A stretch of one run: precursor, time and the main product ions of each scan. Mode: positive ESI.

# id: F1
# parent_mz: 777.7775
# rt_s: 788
591.3307 / 1
641.4251 / 1
665.2634 / 1
673.6105 / 1
744.4905 / 1
746.0682 / 1
761.4178 / 1
775.0545 / 1
775.4645 / 1
776.0413 / 1
777.7784 / 100
//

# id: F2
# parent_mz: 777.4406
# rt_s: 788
623.5411 / 2
659.4214 / 1
729.2404 / 1
753.2558 / 2
766.5095 / 1
770.3333 / 2
770.4097 / 2
770.4772 / 2
773.6054 / 2
775.0659 / 1
775.5333 / 2
775.9387 / 2
777.4441 / 100
//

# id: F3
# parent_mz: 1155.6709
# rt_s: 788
1103.0131 / 1
1155.6693 / 100
//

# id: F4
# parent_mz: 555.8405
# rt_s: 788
95.0479 / 1
133.0880 / 3
168.1075 / 1
188.1028 / 3
199.1282 / 2
212.1357 / 5
221.1376 / 3
243.1510 / 1
250.8208 / 3
265.1649 / 3
309.1906 / 1
323.8714 / 2
353.2183 / 1
397.2413 / 2
397.7412 / 1
441.2696 / 2
455.9485 / 2
463.7859 / 2
514.9871 / 2
529.6534 / 1
551.0751 / 2
555.8398 / 100
//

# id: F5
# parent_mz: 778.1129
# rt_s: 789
747.1028 / 2
763.0826 / 1
764.3671 / 2
770.1803 / 1
774.0374 / 2
774.5242 / 1
776.1364 / 1
778.1152 / 100
//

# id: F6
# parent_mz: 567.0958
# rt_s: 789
102.0655 / 2
133.0880 / 3
155.0965 / 2
168.1109 / 1
177.1120 / 1
199.1279 / 2
221.1380 / 2
223.1179 / 1
250.8241 / 2
320.6888 / 1
368.9004 / 1
456.2762 / 1
463.2949 / 3
510.5448 / 1
519.4783 / 1
529.3228 / 1
532.5353 / 2
559.3704 / 1
562.0646 / 1
562.3359 / 1
563.5274 / 1
567.0950 / 100
//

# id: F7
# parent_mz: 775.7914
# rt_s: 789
71.0495 / 1
89.0588 / 1
364.7124 / 1
616.8845 / 1
664.2294 / 2
680.0416 / 2
707.6033 / 1
724.5758 / 1
727.2227 / 1
753.2564 / 1
753.3957 / 1
756.1158 / 1
760.4079 / 1
761.4361 / 1
762.6089 / 1
762.6374 / 1
764.8163 / 2
769.3716 / 1
769.8601 / 2
769.9446 / 1
770.5386 / 1
775.7896 / 100
//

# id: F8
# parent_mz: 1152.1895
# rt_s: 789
1001.1810 / 1
1051.5884 / 1
1126.0601 / 3
1132.5294 / 3
1132.6373 / 1
1141.2423 / 3
1144.6860 / 1
1147.3030 / 1
1150.6649 / 1
1152.1890 / 100
//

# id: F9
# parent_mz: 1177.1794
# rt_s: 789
1094.5497 / 1
1114.4054 / 2
1170.8457 / 1
1172.7997 / 2
1174.0377 / 2
1177.1796 / 100
//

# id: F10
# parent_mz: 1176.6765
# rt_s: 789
1126.0480 / 1
1152.0320 / 2
1154.3748 / 1
1155.2340 / 1
1168.9459 / 1
1170.2704 / 1
1174.9618 / 2
1175.0676 / 1
1176.6772 / 100
//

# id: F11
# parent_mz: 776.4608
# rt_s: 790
89.0609 / 5
144.0758 / 1
188.1080 / 2
265.1432 / 3
560.5620 / 3
648.8531 / 2
704.5754 / 3
755.7635 / 1
761.7060 / 2
769.2716 / 2
770.1219 / 3
770.7659 / 4
772.3429 / 2
772.8553 / 8
772.9894 / 1
773.4078 / 4
773.8022 / 4
773.8680 / 5
773.9609 / 1
774.4066 / 4
776.4600 / 100
//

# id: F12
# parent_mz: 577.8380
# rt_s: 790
80.0561 / 2
83.0508 / 2
89.0589 / 2
133.0852 / 2
188.1049 / 2
199.1255 / 1
243.1566 / 2
265.1635 / 2
279.8369 / 2
323.8620 / 3
375.2295 / 2
394.0938 / 1
411.8921 / 3
431.2498 / 2
499.9615 / 2
543.9990 / 1
551.5715 / 1
562.6296 / 1
565.5571 / 2
566.0786 / 2
566.3161 / 2
577.8415 / 100
//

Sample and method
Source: Mus musculus
Instrument: 6545 Q-TOF LC/MS
Study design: Bronchoalveolar lavage fluid from mice with or without induced acute respiratory distress syndrome (ARDS) was profiled by untargeted metabolomics. ARDS mice were treated with engineered extracellular vesicles carrying IL10 or IL4, compared with LPS-only and sham groups and healthy controls.
Material: bronchoalveolar lavage fluid
Health: ARDS model
Latitude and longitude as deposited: 40.00 N, 83.02 W
Treatment: LPS-induced ARDS, no EV
Extract: chloroform-methanol-water (1:3:1)
Study: Metadata upload MSV000089900 -GNPS - Untargeted metabolomics of mice BALF (treatment of ARDS with engineered EVs) (POSITIVE mode)
MassIVE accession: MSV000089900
